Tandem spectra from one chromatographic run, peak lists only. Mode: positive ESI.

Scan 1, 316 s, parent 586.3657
tall, 20-100%: 586.361 | medium, 5-20%: 103.077; 117.091; 583.355; 583.874; 584.382 | short, 0-5%: 115.074; 133.087; 147.103; 161.118; 177.112; 191.130; 205.144; 550.351

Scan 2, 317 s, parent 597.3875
tall, 20-100%: 103.076; 117.092; 118.096; 133.086; 147.103; 161.123; 177.116; 191.129; 205.145; 235.152; 565.339; 595.340 | medium, 5-20%: 199.093; 381.254

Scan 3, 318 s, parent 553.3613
tall, 20-100%: 89.057; 103.073; 117.092; 119.073; 133.087; 147.101; 194.127; 205.140; 550.325 | medium, 5-20%: 191.128; 221.151; 223.156; 360.217; 527.003

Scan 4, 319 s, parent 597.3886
tall, 20-100%: 89.058; 103.075; 117.095; 129.091; 131.113; 133.088; 147.104; 147.123; 158.096; 161.115; 175.133; 187.113; 191.133; 595.820

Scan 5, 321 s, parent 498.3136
tall, 20-100%: 117.092; 498.308 | medium, 5-20%: 89.061; 103.075; 147.101; 177.115; 205.142; 404.872; 412.484; 451.695; 462.798; 475.292; 495.291; 495.831

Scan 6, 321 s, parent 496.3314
tall, 20-100%: 103.076; 117.091; 161.119; 173.116; 175.134; 189.148; 191.132; 209.127; 355.876; 472.515 | medium, 5-20%: 131.108; 309.915; 353.879; 387.988

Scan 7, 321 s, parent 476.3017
tall, 20-100%: 102.071; 103.076; 117.093; 133.088; 147.101; 178.120; 223.166; 260.156; 286.840; 373.196; 432.285; 435.256; 473.290; 474.297

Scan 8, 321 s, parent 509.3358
tall, 20-100%: 103.076; 117.093; 131.105; 133.085; 202.117; 205.142; 238.142; 315.889; 451.488; 454.802; 454.932; 498.488; 498.993; 507.504

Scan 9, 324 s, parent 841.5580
tall, 20-100%: 841.553 | medium, 5-20%: 357.391 | short, 0-5%: 84.043; 311.335; 412.281; 417.170; 417.760; 490.772; 498.937; 586.732; 663.233; 669.880; 695.720; 776.669

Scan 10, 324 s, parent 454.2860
tall, 20-100%: 452.740; 454.287 | medium, 5-20%: 87.069; 102.096; 117.095; 149.058; 151.109; 195.125; 227.057; 293.863; 301.862; 312.676; 391.867; 452.278

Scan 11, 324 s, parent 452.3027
tall, 20-100%: 87.084; 89.059; 103.074; 117.090; 131.108; 135.091; 147.101; 205.142; 213.117; 237.171; 252.162; 324.205; 337.106; 361.032

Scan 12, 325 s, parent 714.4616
tall, 20-100%: 103.074; 117.089; 133.085; 147.102; 161.119; 178.114; 191.134; 194.146; 235.151; 249.166; 524.881; 566.372; 681.427; 712.918

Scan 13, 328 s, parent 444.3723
tall, 20-100%: 325.277; 444.371 | medium, 5-20%: 103.077; 117.091; 123.092; 159.037; 177.110; 183.135; 199.127; 211.153; 224.122; 246.141; 257.145; 435.730

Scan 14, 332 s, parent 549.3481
tall, 20-100%: 103.076; 549.344 | medium, 5-20%: 87.082; 89.061; 117.090; 133.086; 147.101; 161.118; 175.126; 177.113; 235.165; 546.341; 546.855; 547.372

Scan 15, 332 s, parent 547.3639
tall, 20-100%: 89.060; 103.076; 117.089; 131.101; 143.105; 147.104; 161.117; 175.133; 177.110; 191.128; 205.141; 235.155; 545.344; 547.366

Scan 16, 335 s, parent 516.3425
tall, 20-100%: 81.031; 103.074; 117.091; 133.087; 161.125; 177.109; 179.131; 191.126; 263.243; 313.126; 401.255; 464.272; 513.553; 513.802

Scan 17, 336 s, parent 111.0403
tall, 20-100%: 79.017; 87.004; 88.025; 92.111; 97.029 | medium, 5-20%: 91.025; 100.090

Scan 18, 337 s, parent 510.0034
tall, 20-100%: 89.062; 93.072; 97.100; 117.095; 131.107; 133.088; 178.116; 240.160; 301.209; 402.866; 498.322; 498.494; 507.497; 507.736

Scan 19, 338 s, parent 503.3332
tall, 20-100%: 503.326 | medium, 5-20%: 103.078; 117.093; 133.088; 147.101; 189.160; 191.126; 221.140; 330.379; 339.393; 356.869; 392.845; 463.746; 501.275

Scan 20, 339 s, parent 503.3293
tall, 20-100%: 103.076; 117.091; 133.089; 213.052; 233.073; 235.156; 251.078; 272.882; 319.186; 407.852; 435.866; 442.515; 453.205; 484.208

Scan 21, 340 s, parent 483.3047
tall, 20-100%: 103.077; 147.105; 199.175; 350.406; 373.228; 480.301; 480.790; 481.294; 483.303 | medium, 5-20%: 247.189; 282.850; 330.397; 389.344; 453.773

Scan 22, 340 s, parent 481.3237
tall, 20-100%: 103.076; 143.112; 145.126; 147.106; 199.093; 211.110; 212.112; 285.011; 311.209; 334.687; 411.331; 422.947; 472.030; 479.292

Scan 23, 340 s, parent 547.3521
tall, 20-100%: 469.243; 547.344 | medium, 5-20%: 117.091; 131.109; 143.106; 200.172; 421.331; 434.804; 438.060; 453.800; 457.875; 463.796; 544.331; 544.372

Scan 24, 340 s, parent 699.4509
tall, 20-100%: 83.083; 117.090; 147.102; 207.092; 221.148; 293.200; 313.667; 339.138; 471.111; 540.721; 574.361; 667.411; 697.415; 697.911

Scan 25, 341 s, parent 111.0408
tall, 20-100%: 74.968; 88.023; 95.896; 100.035

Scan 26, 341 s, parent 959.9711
tall, 20-100%: 580.924; 959.974 | medium, 5-20%: 232.062; 346.153; 380.303; 442.977; 529.220; 678.433; 779.852; 817.436; 819.335; 853.583; 893.562; 912.621

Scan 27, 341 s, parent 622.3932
tall, 20-100%: 620.406; 622.385 | medium, 5-20%: 103.073; 117.093; 133.085; 161.122; 177.113; 191.130; 205.142; 219.160; 455.986; 574.682; 619.405; 619.920

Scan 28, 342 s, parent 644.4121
tall, 20-100%: 644.404 | medium, 5-20%: 96.088; 131.105; 191.134; 263.182; 273.204; 321.109; 367.858; 572.762; 583.101; 641.393; 641.922; 641.979; 642.410

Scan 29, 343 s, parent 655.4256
tall, 20-100%: 99.079; 103.077; 117.091; 161.120; 231.137; 243.111; 273.138; 381.254; 475.284; 559.931; 609.327; 622.394; 652.413; 653.365

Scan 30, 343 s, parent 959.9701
tall, 20-100%: 247.116; 301.997; 319.125; 407.958; 742.328; 937.196; 959.965 | medium, 5-20%: 173.132; 328.885; 334.204; 573.333; 615.341; 709.001; 850.803

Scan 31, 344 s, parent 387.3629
tall, 20-100%: 296.294; 297.298; 387.359 | medium, 5-20%: 112.077; 174.975; 189.068; 208.208; 233.228; 254.968; 269.114; 296.361; 299.062; 359.861; 368.013

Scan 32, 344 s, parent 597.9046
tall, 20-100%: 89.062; 103.080; 117.087; 147.107; 161.120; 201.132; 205.144; 219.157; 476.853; 597.909 | medium, 5-20%: 160.072; 288.155; 563.341; 595.426

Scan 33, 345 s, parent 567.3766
tall, 20-100%: 89.062; 103.076; 117.102; 147.105; 161.117; 177.113; 191.129; 215.131; 218.151; 219.165; 235.162; 336.021; 504.078; 551.346

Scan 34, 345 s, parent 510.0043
tall, 20-100%: 95.012; 177.114; 235.146; 241.210; 249.174; 267.090; 349.168; 359.902; 427.911; 434.669; 438.865; 498.494; 507.508; 507.544

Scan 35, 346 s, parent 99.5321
tall, 20-100%: 88.022; 91.898; 96.884; 97.007; 97.026

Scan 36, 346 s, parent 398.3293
tall, 20-100%: 398.326 | medium, 5-20%: 157.097; 159.071; 220.110; 235.106; 251.919; 255.273; 256.042; 277.148; 300.887; 309.141; 351.098; 370.183; 373.032

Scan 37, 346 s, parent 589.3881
tall, 20-100%: 87.045; 89.058; 103.078; 117.103; 131.106; 133.084; 147.098; 183.150; 191.125; 260.152; 303.187; 358.129; 545.207; 587.327

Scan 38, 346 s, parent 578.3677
tall, 20-100%: 578.364 | medium, 5-20%: 117.090; 131.106; 147.105; 161.121; 235.153; 268.909; 417.196; 575.880; 576.378 | short, 0-5%: 245.161; 422.218; 435.827; 445.315

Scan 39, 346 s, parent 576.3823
tall, 20-100%: 103.076; 117.092; 131.105; 133.085; 161.118; 183.096; 207.158; 267.168; 281.252; 356.196; 448.261; 463.293; 491.278; 538.769

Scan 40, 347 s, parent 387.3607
tall, 20-100%: 296.294; 297.297; 387.358 | medium, 5-20%: 103.054; 139.055; 175.107; 233.895; 241.130; 288.899; 311.910; 315.845; 352.867; 385.222; 385.296

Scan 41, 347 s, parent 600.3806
tall, 20-100%: 131.111; 144.073; 177.117; 188.102; 202.104; 231.135; 260.131; 267.171; 329.172; 419.000; 425.208; 536.517; 597.369; 597.899

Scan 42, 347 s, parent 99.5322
tall, 20-100%: 78.995; 79.021; 82.013; 88.026

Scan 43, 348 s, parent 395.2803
tall, 20-100%: 395.276 | medium, 5-20%: 170.073; 197.034; 219.207; 261.156; 289.209; 310.910; 336.011; 338.894; 384.718; 393.212 | short, 0-5%: 227.058; 267.211; 376.264

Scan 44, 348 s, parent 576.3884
tall, 20-100%: 103.072; 117.093; 147.102; 161.115; 175.131; 210.139; 329.195; 337.198; 422.984; 433.247; 433.443; 511.793; 557.798; 573.374

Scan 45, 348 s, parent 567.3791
tall, 20-100%: 103.074; 123.079; 147.100; 161.118; 177.113; 205.144; 225.194; 233.072; 351.401; 365.250; 375.169; 417.884; 419.881; 556.727

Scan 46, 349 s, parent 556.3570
tall, 20-100%: 554.369; 556.349 | medium, 5-20%: 103.076; 117.092; 125.103; 227.112; 239.137; 288.200; 296.293; 311.202; 360.286; 409.986; 472.776; 553.343

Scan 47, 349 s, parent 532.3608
tall, 20-100%: 99.085; 117.094; 131.111; 147.103; 205.143; 225.183; 245.154; 249.163; 252.169; 403.193; 449.233; 511.497; 530.011; 530.320

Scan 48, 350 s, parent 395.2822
tall, 20-100%: 296.295; 395.278 | medium, 5-20%: 113.097; 184.135; 244.909; 276.903; 342.357; 351.130; 358.138; 367.105; 373.198; 374.859; 387.662; 388.216

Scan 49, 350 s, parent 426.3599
tall, 20-100%: 307.265; 426.359 | medium, 5-20%: 183.114; 232.086; 240.980; 265.113; 308.267; 308.301; 339.181; 370.145; 371.026; 405.162; 406.158; 423.175

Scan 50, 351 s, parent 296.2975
tall, 20-100%: 296.295 | medium, 5-20%: 105.067; 123.118; 135.118; 137.095; 189.022; 204.896; 256.154; 266.846; 277.213; 278.220; 278.913; 278.979; 279.236

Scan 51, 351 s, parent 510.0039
tall, 20-100%: 117.091; 147.096; 161.114; 246.921; 252.166; 289.192; 292.164; 399.229; 454.933; 495.396; 498.579; 499.152; 507.491 | medium, 5-20%: 237.174

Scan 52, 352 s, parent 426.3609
tall, 20-100%: 307.263; 308.263; 426.357 | medium, 5-20%: 351.128; 370.140; 406.163; 423.161 | short, 0-5%: 112.992; 267.081; 309.271; 387.148; 405.154; 408.170; 424.174

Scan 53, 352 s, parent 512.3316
tall, 20-100%: 129.090; 131.108; 188.091; 245.156; 267.154; 387.022; 397.851; 415.511; 434.288; 444.979; 509.314; 509.817; 510.320; 510.364

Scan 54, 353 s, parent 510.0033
tall, 20-100%: 103.076; 164.037; 220.147; 229.150; 274.084; 290.895; 368.869; 385.022; 390.870; 453.956; 498.488; 504.403; 507.490; 508.033

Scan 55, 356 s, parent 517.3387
tall, 20-100%: 517.332 | medium, 5-20%: 101.059; 133.097; 147.103; 400.354; 401.224; 507.505 | short, 0-5%: 117.090; 184.133; 332.172; 350.373; 381.191; 466.988; 515.357

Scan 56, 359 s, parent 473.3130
tall, 20-100%: 473.311 | medium, 5-20%: 133.090; 135.122; 181.136; 187.115; 227.059; 283.851; 304.878; 359.865; 379.880; 395.251; 453.367; 454.993; 457.373

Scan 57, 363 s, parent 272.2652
tall, 20-100%: 111.083; 118.993; 153.125; 167.144; 171.137; 199.172; 204.169; 211.204; 225.217; 233.901; 234.954; 237.225; 254.989; 255.230

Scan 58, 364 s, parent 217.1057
tall, 20-100%: 217.105 | medium, 5-20%: 159.053 | short, 0-5%: 199.061

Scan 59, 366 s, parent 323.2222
tall, 20-100%: 323.219 | medium, 5-20%: 97.028; 123.119; 241.840; 242.872; 247.065; 263.077; 273.889; 282.133; 294.899; 295.082; 311.181; 321.234 | short, 0-5%: 285.142

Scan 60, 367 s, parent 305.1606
tall, 20-100%: 305.158 | medium, 5-20%: 81.072; 117.072; 119.085; 145.102; 188.155; 209.001; 289.058 | short, 0-5%: 198.132

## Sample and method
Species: Homo sapiens
Mass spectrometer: maXis
Preparation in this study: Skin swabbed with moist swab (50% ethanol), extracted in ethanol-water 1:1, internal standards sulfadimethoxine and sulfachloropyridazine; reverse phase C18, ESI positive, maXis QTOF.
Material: facial skin swab
Clinical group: healthy
Method: C18 reverse phase, ESI positive, maXis
Extract: ethanol-water 1:1
Data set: Shiseido skin samples
